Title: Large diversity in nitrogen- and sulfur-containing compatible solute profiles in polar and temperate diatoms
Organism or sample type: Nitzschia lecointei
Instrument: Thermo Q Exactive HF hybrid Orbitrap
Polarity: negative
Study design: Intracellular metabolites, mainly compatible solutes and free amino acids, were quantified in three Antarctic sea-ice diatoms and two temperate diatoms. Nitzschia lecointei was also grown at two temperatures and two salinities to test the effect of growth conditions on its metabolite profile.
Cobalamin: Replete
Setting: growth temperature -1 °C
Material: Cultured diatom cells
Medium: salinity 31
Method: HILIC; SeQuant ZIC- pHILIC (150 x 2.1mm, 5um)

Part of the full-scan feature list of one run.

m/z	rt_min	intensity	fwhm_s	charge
61.003	14.13	2.8e5	14	-
103.998	14.13	1.7e5	46	-
336.859	14.14	5.1e5	19	-
166.974	14.14	2.6e5	15	-
184.985	14.14	2.1e5	23	-
456.809	14.14	1.8e5	29	-
115.003	14.14	1.2e5	7	-
306.998	14.16	1.6e5	13	-
129.018	14.19	1.4e5	13	-
173.009	14.19	1.3e5	12	-
60.869	14.20	6.4e5	9	-
192.023	14.20	3.0e5	16	-
214.080	14.20	2.4e5	35	-
195.992	14.20	2.0e5	18	-
611.145	14.22	3.7e5	11	-
61.027	14.22	2.8e5	43	-
118.998	14.22	1.8e5	21	-
78.958	14.24	2.2e5	16	-
144.056	14.24	1.9e5	11	-
339.905	14.24	1.5e5	70	-
216.089	14.24	1.4e5	9	-
264.943	14.24	1.2e5	15	-
111.008	14.25	4.7e5	20	-
146.072	14.25	1.8e5	5	-
111.019	14.25	1.6e5	10	-
149.046	14.25	1.4e5	7	-
173.083	14.25	1.2e5	11	-
117.019	14.25	1.1e5	7	-
90.009	14.27	3.1e5	9	-
161.046	14.27	1.5e5	9	-
152.046	14.27	1.1e5	9	-
115.039	14.28	1.4e5	13	-
88.003	14.30	1.1e5	12	-
189.040	14.31	2.2e5	9	-
100.933	14.31	1.3e5	11	-
149.008	14.33	5.5e5	33	-
187.062	14.33	1.5e5	12	-
147.029	14.33	1.3e5	16	-
238.891	14.35	2.8e5	27	-
114.019	14.35	1.6e5	14	-
